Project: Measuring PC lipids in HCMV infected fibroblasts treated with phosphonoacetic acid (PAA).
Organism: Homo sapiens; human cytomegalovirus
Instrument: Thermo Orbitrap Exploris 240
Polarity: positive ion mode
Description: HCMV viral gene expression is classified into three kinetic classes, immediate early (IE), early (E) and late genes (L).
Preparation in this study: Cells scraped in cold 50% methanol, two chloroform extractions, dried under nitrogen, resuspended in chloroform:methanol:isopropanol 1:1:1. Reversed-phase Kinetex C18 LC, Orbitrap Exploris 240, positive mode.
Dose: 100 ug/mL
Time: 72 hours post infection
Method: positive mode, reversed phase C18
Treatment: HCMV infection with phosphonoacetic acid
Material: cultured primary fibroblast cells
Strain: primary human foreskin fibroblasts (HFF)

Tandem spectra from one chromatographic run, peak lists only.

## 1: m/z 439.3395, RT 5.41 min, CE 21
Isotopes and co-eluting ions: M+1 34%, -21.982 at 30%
{"x": [439.339], "h": [100]}

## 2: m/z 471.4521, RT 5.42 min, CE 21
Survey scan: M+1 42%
{"x": [88.112, 95.059, 138.121, 164.995, 202.066, 292.036, 348.893], "h": [100, 24, 27, 29, 46, 25, 24]}

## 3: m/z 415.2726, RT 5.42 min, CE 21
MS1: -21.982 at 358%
{"x": [80.948, 119.086, 271.207, 303.146, 319.771, 366.337, 415.273], "h": [9, 11, 4, 5, 3, 3, 100]}

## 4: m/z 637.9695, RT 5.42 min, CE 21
{"x": [133.086, 177.112, 183.928, 275.343, 406.798, 450.703, 478.684, 565.867, 637.971], "h": [18, 12, 8, 10, 10, 9, 10, 9, 100]}

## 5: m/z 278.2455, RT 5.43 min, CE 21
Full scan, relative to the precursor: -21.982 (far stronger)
{"x": [57.070, 80.948, 149.023, 157.169, 167.034, 236.173, 278.245], "h": [4, 2, 48, 2, 15, 2, 100]}

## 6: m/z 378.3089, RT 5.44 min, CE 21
{"x": [124.111, 158.924, 287.780, 376.712, 378.309], "h": [5, 5, 5, 5, 100]}

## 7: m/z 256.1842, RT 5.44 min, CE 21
{"x": [88.076, 194.009, 256.184], "h": [7, 8, 100]}

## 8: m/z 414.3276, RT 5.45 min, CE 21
{"x": [80.948, 104.031, 189.016, 301.141, 302.145, 414.323], "h": [7, 3, 6, 16, 30, 100]}

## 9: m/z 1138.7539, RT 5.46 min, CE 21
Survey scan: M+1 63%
{"x": [203.085, 563.226, 564.231, 619.290, 620.292, 675.351, 676.357, 730.293, 731.414, 732.423], "h": [49, 77, 100, 48, 44, 47, 74, 58, 59, 79]}

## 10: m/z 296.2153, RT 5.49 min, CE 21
{"x": [125.107, 207.185, 296.215], "h": [24, 51, 100]}

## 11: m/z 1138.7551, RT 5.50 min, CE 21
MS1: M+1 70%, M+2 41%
{"x": [563.227, 564.232, 565.232, 620.290, 621.295, 676.358, 677.357, 730.291, 732.418, 733.422], "h": [91, 100, 50, 70, 73, 60, 50, 56, 86, 62]}

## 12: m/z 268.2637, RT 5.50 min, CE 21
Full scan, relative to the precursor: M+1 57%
{"x": [87.928, 99.859, 122.945, 128.107, 135.973, 151.827, 268.263], "h": [3, 4, 3, 4, 3, 3, 100]}

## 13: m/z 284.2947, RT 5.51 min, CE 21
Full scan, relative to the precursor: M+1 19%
{"x": [203.085, 284.295], "h": [1, 100]}

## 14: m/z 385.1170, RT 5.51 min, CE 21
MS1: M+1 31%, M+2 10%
{"x": [149.045, 163.060, 181.071, 237.079, 281.051, 297.046, 299.062, 338.342, 385.117], "h": [5, 100, 72, 5, 13, 4, 25, 7, 97]}

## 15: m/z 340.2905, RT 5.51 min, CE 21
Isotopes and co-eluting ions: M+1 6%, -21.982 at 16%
{"x": [339.287, 340.290], "h": [1, 100]}

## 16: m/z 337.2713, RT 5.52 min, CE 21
{"x": [52.070, 76.092, 109.102, 223.154, 256.263, 321.315, 337.271], "h": [2, 2, 2, 2, 2, 3, 100]}

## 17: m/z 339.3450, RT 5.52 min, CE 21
{"x": [203.086], "h": [100]}

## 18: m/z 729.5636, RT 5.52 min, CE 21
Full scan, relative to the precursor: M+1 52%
{"x": [301.141, 339.288, 413.266], "h": [4, 5, 100]}

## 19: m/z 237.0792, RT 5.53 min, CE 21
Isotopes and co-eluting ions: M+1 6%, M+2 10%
{"x": [53.278, 55.517, 71.243, 78.691, 79.748, 90.612, 131.085, 132.089, 142.495], "h": [26, 25, 29, 24, 23, 25, 100, 85, 28]}

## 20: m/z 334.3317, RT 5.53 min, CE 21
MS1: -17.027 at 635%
{"x": [64.063, 294.163], "h": [91, 100]}

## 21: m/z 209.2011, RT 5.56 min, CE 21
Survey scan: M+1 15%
{"x": [149.023, 167.034, 209.201], "h": [8, 1, 100]}

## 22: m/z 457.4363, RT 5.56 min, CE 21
{"x": [74.096, 98.020, 154.917, 159.079, 162.155, 338.343, 377.729], "h": [100, 18, 18, 17, 18, 22, 20]}

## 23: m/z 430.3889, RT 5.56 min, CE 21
{"x": [60.081, 64.977, 96.869, 98.985, 146.932, 148.951, 158.964, 311.294, 360.030, 430.389], "h": [21, 8, 7, 8, 6, 7, 100, 8, 8, 32]}

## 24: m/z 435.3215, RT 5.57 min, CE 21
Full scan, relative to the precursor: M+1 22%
{"x": [64.953, 68.919, 163.060, 237.079, 238.079, 239.076, 286.062, 386.119, 388.436, 435.325], "h": [4, 4, 5, 32, 27, 4, 4, 7, 4, 100]}

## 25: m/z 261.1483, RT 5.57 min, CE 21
{"x": [120.844, 125.095, 149.023, 239.223], "h": [92, 82, 100, 94]}

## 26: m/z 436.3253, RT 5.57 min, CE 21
{"x": [149.024, 167.034, 174.901, 237.079, 238.080, 239.077, 265.939, 300.895, 387.118, 436.326], "h": [40, 41, 27, 78, 29, 100, 26, 24, 31, 93]}

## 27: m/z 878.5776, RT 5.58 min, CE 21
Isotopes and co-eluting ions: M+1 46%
{"x": [415.175, 471.238, 527.299, 563.228, 581.238, 583.363, 619.290, 675.354, 731.415, 878.578], "h": [35, 30, 47, 16, 19, 12, 14, 17, 19, 100]}

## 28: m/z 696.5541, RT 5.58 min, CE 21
{"x": [88.112, 158.963, 184.073, 196.922, 203.085, 236.163, 275.778, 413.265, 494.716, 554.458], "h": [8, 6, 100, 6, 27, 5, 5, 27, 5, 5]}

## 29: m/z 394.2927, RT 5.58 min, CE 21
{"x": [84.986, 88.873, 150.027, 151.028, 203.070], "h": [33, 34, 100, 61, 34]}

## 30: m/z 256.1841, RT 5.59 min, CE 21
{"x": [88.076, 194.009, 256.184], "h": [3, 7, 100]}
